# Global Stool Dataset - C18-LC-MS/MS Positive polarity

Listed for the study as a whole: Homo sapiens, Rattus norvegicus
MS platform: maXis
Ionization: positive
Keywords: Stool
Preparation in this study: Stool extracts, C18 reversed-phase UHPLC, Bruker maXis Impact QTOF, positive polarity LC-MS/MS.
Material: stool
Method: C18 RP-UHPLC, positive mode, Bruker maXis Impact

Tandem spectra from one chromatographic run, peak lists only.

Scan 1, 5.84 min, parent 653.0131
strong (>30%): 102.060 124.072 133.076 177.099
medium (5-30%): 117.085 131.059 134.080 144.065 146.082 155.088 166.076 168.091 175.083 178.101 180.087 188.088 199.107 221.121
weak (<5%): 113.052 135.090 159.092 210.099

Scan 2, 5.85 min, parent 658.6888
strong (>30%): 124.072 133.076 177.098
medium (5-30%): 102.060 131.059 134.080 144.065 146.083 155.086 166.076 168.091 175.081 180.086 188.087 190.106 199.079 210.097 221.122 243.098 265.143 303.146 393.177

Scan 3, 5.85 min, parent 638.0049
strong (>30%): 133.076 146.085 177.099 180.088 329.159 330.162
medium (5-30%): 102.060 111.061 124.071 134.081 144.067 155.086 166.074 188.089 210.096 221.124 301.127 303.144 331.151 343.139 344.144 347.134

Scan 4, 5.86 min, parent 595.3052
strong (>30%): 345.155 470.230 595.307
medium (5-30%): 180.087 344.146 346.160 471.233
weak (<5%): 102.060 124.071 126.081 133.075 146.083 166.074 299.160 300.163 301.128 303.148 327.145 343.136 347.161 472.235 593.287

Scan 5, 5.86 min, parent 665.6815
strong (>30%): 102.060 124.072 133.076 144.067 177.097
medium (5-30%): 113.051 131.057 137.049 146.083 155.088 161.106 166.077 168.093 175.081 180.088 188.089 196.072 199.109 210.099 221.121 232.109 393.171

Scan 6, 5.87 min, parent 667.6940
strong (>30%): 102.061 133.076 146.084 177.100
medium (5-30%): 111.067 117.082 124.073 131.063 134.080 137.050 144.069 155.089 166.078 168.098 175.083 180.091 188.088 199.111 210.099 221.124 393.189 613.290

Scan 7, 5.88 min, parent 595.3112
strong (>30%): 345.158 470.236 471.238 595.310
medium (5-30%): 126.082 166.074 168.088 180.089 344.151 346.161 472.240
weak (<5%): 133.079 155.089 178.075 181.098 299.152 300.164 303.155 327.150 343.142 469.229 593.301

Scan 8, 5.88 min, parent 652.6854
strong (>30%): 102.062 124.073 133.078 144.070 166.076 168.092 177.099 180.090
medium (5-30%): 126.082 146.085 152.046 155.086 159.095 175.078 181.091 210.100 221.121 283.149 303.145 316.109 406.071 650.312

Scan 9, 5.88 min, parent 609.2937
strong (>30%): 180.090 303.150
medium (5-30%): 124.068 181.093 304.153 484.216
weak (<5%): 164.059 182.070 287.120 317.129 359.172 485.217

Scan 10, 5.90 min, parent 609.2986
strong (>30%): 180.093 303.155
medium (5-30%): 124.069 181.095 304.159
weak (<5%): 164.062 182.072 287.123 317.132 347.141 484.220

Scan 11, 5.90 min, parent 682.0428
strong (>30%): 102.063 133.080 177.103 180.093
medium (5-30%): 113.052 124.075 126.084 134.083 144.069 146.086 155.089 166.082 168.095 175.084 178.105 188.091 190.104 199.113 221.128 331.162 389.134 679.331

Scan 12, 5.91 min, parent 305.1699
strong (>30%): 122.091 136.068 164.062 180.093 182.108
medium (5-30%): 110.056 120.075 121.082 124.069 125.076 126.084 134.089 136.106 138.083 162.083 164.098 165.063 179.083 181.096 182.071 247.167 272.083

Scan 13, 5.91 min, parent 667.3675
strong (>30%): 124.071 133.079 144.070 168.092 177.102 180.092 181.099 195.083
medium (5-30%): 102.062 129.064 131.060 155.092 166.080 167.075 210.104 221.127 303.125 331.147 371.151 374.142 377.157 524.125

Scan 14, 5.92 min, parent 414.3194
strong (>30%): 112.072 180.096 414.320
medium (5-30%): 97.063 107.085 126.089 128.099 147.044 148.065 157.094 159.031 161.125 166.078 167.093 168.094 184.080 186.106 202.080 232.093 246.098 257.132 285.128

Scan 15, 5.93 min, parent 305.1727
strong (>30%): 122.091 164.063 180.094 182.108
medium (5-30%): 106.063 107.070 120.074 121.081 124.072 126.083 134.089 136.069 136.104 138.084 164.098 179.087 181.098 182.079 234.135 245.150 247.167 272.077

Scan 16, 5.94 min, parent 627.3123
strong (>30%): 180.094 291.155 377.156 468.229 502.233
medium (5-30%): 150.084 166.078 168.091 177.105 293.168 301.141 303.155 329.136 344.158 363.126 378.160 466.211 467.211 484.225 593.311 594.318 609.286

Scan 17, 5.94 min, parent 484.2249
strong (>30%): 180.094 331.149 359.145 360.146
medium (5-30%): 120.074 143.073 150.086 152.064 166.081 168.092 173.123 191.027 194.072 271.132 287.122 299.128 302.150 303.160 313.140 332.156 345.163 361.156

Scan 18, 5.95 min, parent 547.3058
strong (>30%): 299.162 300.168
medium (5-30%): 133.080 180.094 298.155 422.227 423.231 547.307
weak (<5%): 102.062 126.085 134.090 144.072 166.081 168.092 174.066 177.105 271.134 272.136 301.176 394.196 420.204 424.243

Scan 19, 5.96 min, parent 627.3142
strong (>30%): 180.094 291.159 303.157 344.156
medium (5-30%): 150.083 166.078 168.095 196.086 231.139 273.148 275.164 293.175 347.147 359.142 377.153 466.218 468.229 469.227 484.231 502.234 503.217 593.311

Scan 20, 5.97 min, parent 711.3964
strong (>30%): 133.079 146.085 180.094 585.279 709.394
medium (5-30%): 102.063 124.075 166.082 168.094 175.089 177.106 194.110 238.047 293.127 302.153 343.147 464.192 470.250 583.327 584.317 586.290 708.410

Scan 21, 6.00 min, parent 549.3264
strong (>30%): 299.166 300.174
medium (5-30%): 301.177 424.245 425.253 426.257 549.327

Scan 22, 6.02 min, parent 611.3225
strong (>30%): 180.096 303.160
medium (5-30%): 124.072 181.098 304.163 484.230
weak (<5%): 164.064 182.075 182.101 287.130 305.171 317.139 485.231

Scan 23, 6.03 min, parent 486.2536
strong (>30%): 152.068 168.100 180.099 194.079
medium (5-30%): 108.084 133.086 138.094 150.091 164.069 166.083 169.107 181.102 195.081 241.147 271.199 273.212 275.174 293.180 323.142 359.159 360.144 428.309

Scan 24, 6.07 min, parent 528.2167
strong (>30%): 166.087 180.102 288.121 343.111 403.134 468.197 528.221
medium (5-30%): 102.068 124.076 126.089 148.073 168.102 169.102 177.120 238.052 283.095 344.113 403.186 404.132 404.191 404.198 468.263

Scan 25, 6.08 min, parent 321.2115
strong (>30%): 136.109 196.129
medium (5-30%): 108.078 119.083 123.101 126.088 137.112 178.118 197.132 261.190
weak (<5%): 121.088 122.094 124.109 133.098 134.092 150.091 150.125 161.091 167.090 168.099 179.121 194.110

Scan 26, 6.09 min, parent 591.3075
strong (>30%): 299.134 466.227
medium (5-30%): 180.098 297.118 300.138 345.174 464.210 465.215 467.230 468.232 470.257 589.289 591.307
weak (<5%): 126.090 287.133 298.119 301.145 343.159 344.168 348.204 406.204 407.203

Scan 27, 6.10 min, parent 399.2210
strong (>30%): 168.099
medium (5-30%): 107.047 108.079 126.088 150.088 166.082 169.102 274.138 275.169 293.181
weak (<5%): 108.051 167.089 180.099 214.118 233.160 294.184

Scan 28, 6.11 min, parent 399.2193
strong (>30%): 107.047 168.098
medium (5-30%): 108.079 126.087 150.088 169.101 214.118 233.159 274.137 275.169 293.179
weak (<5%): 108.050 109.082 151.089 166.082 170.100 180.095 276.169

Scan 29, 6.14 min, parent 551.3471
strong (>30%): 301.184 426.266 551.347
medium (5-30%): 299.167 300.175 302.187 427.268 428.270
weak (<5%): 122.093 126.088 136.109 166.082 180.097 549.333

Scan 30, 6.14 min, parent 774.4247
strong (>30%): 357.173 649.343 650.345 774.423
medium (5-30%): 180.097 181.101 345.172 358.176 470.252 482.254 483.258 651.350
weak (<5%): 126.086 197.099 305.179 317.103 343.158 346.173 359.178 471.257 484.260 650.248

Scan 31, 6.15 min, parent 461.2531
strong (>30%): 318.161 336.172
medium (5-30%): 126.088 180.098 194.111 219.119 246.142 276.153 319.165 322.155 334.156 335.161 337.175 338.178 371.223 401.233 443.245 461.253
weak (<5%): 258.142 262.139 277.158 425.231

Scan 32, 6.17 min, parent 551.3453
strong (>30%): 301.183 426.264 551.344
medium (5-30%): 180.095 299.165 300.175 302.185 425.253 427.267 428.268 549.329
weak (<5%): 126.087 136.109 166.080 424.246

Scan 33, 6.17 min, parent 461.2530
strong (>30%): 318.161 336.171
medium (5-30%): 126.087 180.097 194.112 219.121 246.142 276.151 319.164 322.153 334.156 335.160 337.174 401.230 425.232 443.241 461.252
weak (<5%): 220.124 258.141 277.155 300.149 371.223

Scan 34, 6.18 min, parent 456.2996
strong (>30%): 161.128 334.156 414.253 456.298
medium (5-30%): 112.110 123.082 162.129 165.098 180.097 181.100 239.169 267.163 274.135 285.176 335.158 336.173 340.218 341.224 354.236 356.250 415.256 454.315

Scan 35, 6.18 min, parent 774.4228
strong (>30%): 180.096 357.172 482.256 649.344 650.338 774.426
medium (5-30%): 110.067 166.082 168.095 178.083 181.102 271.156 293.175 343.159 345.173 358.174 413.183 415.178 420.224 468.152 592.273 772.309

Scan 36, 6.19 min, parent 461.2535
strong (>30%): 318.162 334.157 336.172
medium (5-30%): 126.088 180.095 194.113 246.144 258.141 274.139 276.153 277.158 290.136 316.148 319.164 335.161 337.174 338.180 425.233 443.246 461.255
weak (<5%): 322.159 371.221

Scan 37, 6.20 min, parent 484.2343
strong (>30%): 180.096 287.167 315.163
medium (5-30%): 107.081 108.079 144.074 149.091 150.087 162.084 166.081 177.104 181.102 194.080 288.171 316.168 345.128 356.143 358.163 360.132 361.163 484.236
weak (<5%): 196.097

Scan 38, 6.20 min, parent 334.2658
strong (>30%): 242.205 334.266
medium (5-30%): 91.053 95.083 107.082 108.078 138.132 156.057 175.147 180.100 196.108 224.197 225.167 228.106 231.072 235.060 235.132 243.210 251.089 253.182 257.124 263.188

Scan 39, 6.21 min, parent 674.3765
strong (>30%): 180.097 257.121
medium (5-30%): 126.087 166.079 168.099 177.051 194.112 258.125 290.099 303.164 305.173 321.137 331.161 381.169 382.206 400.216 433.192 549.293 550.188 613.307 625.302 674.373

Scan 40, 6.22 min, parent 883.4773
strong (>30%): 466.226 591.309 592.309 883.483
medium (5-30%): 168.097 180.100 194.113 343.164 464.200 467.225 468.240 545.332 589.298 590.298 593.320 633.328 758.395 759.417 760.399 761.428 879.460 881.466

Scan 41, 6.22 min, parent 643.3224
strong (>30%): 150.088 180.099
medium (5-30%): 166.081 168.098 181.098 194.108 212.131 231.145 273.152 275.167 289.114 291.165 293.184 303.164 305.175 375.151 414.192 431.195 432.205 500.234 518.242 643.323

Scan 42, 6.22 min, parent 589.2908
strong (>30%): 297.117 464.211 465.212
medium (5-30%): 168.099 180.098 298.123 299.132 404.185 462.194 466.221 589.294
weak (<5%): 126.087 181.102 182.111 241.125 299.166 405.196 420.224 421.226 421.291 463.203 467.225

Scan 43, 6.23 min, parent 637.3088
strong (>30%): 180.098
medium (5-30%): 126.089 166.084 168.098 181.100 196.094 202.084 245.081 285.115 291.164 303.167 329.132 337.234 343.153 344.169 345.138 345.182 347.099 347.156 356.265 373.264 450.181

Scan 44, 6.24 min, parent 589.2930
strong (>30%): 297.116 464.210
medium (5-30%): 180.100 298.124 299.135 331.163 344.162 404.182 462.195 463.202 465.216 466.221 467.228 589.298
weak (<5%): 108.077 133.084 166.082 181.101 300.136 301.156 360.195 391.182

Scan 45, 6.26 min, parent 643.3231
strong (>30%): 180.098 275.169
medium (5-30%): 138.090 148.069 150.092 166.080 181.101 194.114 212.127 291.163 293.179 303.160 306.180 307.120 331.161 355.269 357.276 375.148 432.210 433.191 518.246 643.323

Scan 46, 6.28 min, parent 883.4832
strong (>30%): 343.160 468.240 591.309 593.325 760.420 881.467 883.482
medium (5-30%): 180.096 303.167 456.239 464.215 466.228 469.251 589.295 590.298 592.311 594.322 633.335 634.321 758.404 759.410 761.424

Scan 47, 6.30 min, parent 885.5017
strong (>30%): 343.161 468.242 591.308 760.416 883.481 885.501
medium (5-30%): 180.098 305.181 344.165 456.241 466.217 469.247 592.306 593.325 594.335 634.308 636.329 758.404 759.415 761.426 762.423 882.477

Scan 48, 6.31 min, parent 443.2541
strong (>30%): 124.071 126.091 168.100 180.098 343.161 344.163
medium (5-30%): 108.083 147.115 150.088 153.053 161.131 189.081 204.106 211.133 255.207 259.143 275.169 282.124 293.181 296.113 317.151 441.331

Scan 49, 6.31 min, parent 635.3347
strong (>30%): 180.098 206.080 331.158 343.166 347.154
medium (5-30%): 126.092 148.071 181.101 202.081 203.091 222.112 238.112 299.123 305.172 315.164 327.168 329.163 332.158 345.153 422.202 492.170 635.342

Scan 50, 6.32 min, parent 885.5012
strong (>30%): 343.161 468.246 760.421 885.502
medium (5-30%): 180.099 344.168 466.227 469.248 581.322 591.312 592.317 593.327 594.323 761.423 762.441 882.475 883.487
weak (<5%): 303.164 331.159 456.245 579.305 759.419

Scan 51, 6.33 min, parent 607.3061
strong (>30%): 180.100 301.151
medium (5-30%): 126.090 133.083 166.083 168.097 177.107 182.084 273.156 287.129 302.155 303.164 312.142 470.266 486.254
weak (<5%): 259.143 305.143 315.039 345.177 462.193 464.210 484.233

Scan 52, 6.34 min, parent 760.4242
strong (>30%): 343.162 468.245
medium (5-30%): 180.099 344.163 469.250 760.424
weak (<5%): 151.033 166.084 194.109 331.160 345.160 456.246 467.203 468.183 470.252 635.343 758.396 758.892

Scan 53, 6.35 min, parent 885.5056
strong (>30%): 468.246 593.328 885.505
medium (5-30%): 180.100 343.162 344.165 456.249 466.228 469.250 581.330 591.312 594.333 595.333 760.421 761.424 883.489
weak (<5%): 168.099 467.227 470.252 582.328 758.411 762.432

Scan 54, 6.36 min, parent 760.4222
strong (>30%): 343.161 468.247
medium (5-30%): 180.101 344.164 456.244 469.247 760.428
weak (<5%): 181.093 182.091 293.184 345.166 466.220 470.255 472.252 758.410

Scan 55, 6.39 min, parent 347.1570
strong (>30%): 180.099 206.116 230.113 254.184 300.194 301.196
medium (5-30%): 107.071 163.066 178.047 181.106 185.101 188.064 204.127 209.070 231.123 233.120 240.136 244.139 257.139 258.146 259.148 282.174

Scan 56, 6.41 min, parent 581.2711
strong (>30%): 579.333 581.270
medium (5-30%): 136.113 166.088 168.101 177.105 180.099 195.127 206.079 208.078 243.150 255.154 258.176 303.168 320.107 343.171 344.171 417.254 454.275 480.243 539.253 578.333

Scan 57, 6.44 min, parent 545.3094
strong (>30%): 420.225 545.311
medium (5-30%): 126.091 168.101 180.101 240.119 253.131 254.147 274.152 299.140 299.175 300.182 303.172 404.192 405.196 406.207 419.218 421.228 422.238 424.270 425.273 543.300

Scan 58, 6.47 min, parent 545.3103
strong (>30%): 166.085 168.102 180.099 299.169 300.179 343.168 420.224 421.223 425.257 545.313
medium (5-30%): 126.092 144.081 150.086 192.101 197.091 220.097 253.127 277.184 378.111 418.198 422.238 441.194

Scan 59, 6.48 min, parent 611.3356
strong (>30%): 150.088 168.099 180.100 275.170 293.181
medium (5-30%): 108.079 126.091 166.083 169.101 181.101 194.078 233.161 276.176 294.184 301.151
weak (<5%): 148.072 151.091 167.088 302.155 317.144 319.159 611.331

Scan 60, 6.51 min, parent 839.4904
strong (>30%): 180.098 422.235 547.317 548.326 839.489
medium (5-30%): 137.060 181.102 272.141 293.178 297.151 298.164 423.245 424.250 521.300 545.303 549.202 549.336 589.329 591.334 714.417 715.422 837.463

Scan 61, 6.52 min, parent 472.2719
strong (>30%): 180.098
medium (5-30%): 181.099 187.144 263.075 309.086
weak (<5%): 121.097 126.087 135.113 145.098 157.099 161.125 166.080 168.098 173.129 182.104 201.160 229.153 264.081 281.087 291.071 306.185 437.293

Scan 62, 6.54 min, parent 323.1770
strong (>30%): 323.177
medium (5-30%): 107.082 108.046 119.082 124.079 126.092 146.017 146.067 163.075 185.143 193.045 196.096 196.128 203.101 227.126 235.124 242.026 260.104 265.130 277.201 290.136 301.103

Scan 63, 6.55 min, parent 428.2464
strong (>30%): 136.109
medium (5-30%): 124.072 137.112 259.174 273.215 303.163
weak (<5%): 135.072 140.103 145.099 147.112 151.051 159.113 161.128 180.097 208.052 245.158 255.200 261.194 285.156 304.168 369.184 412.306
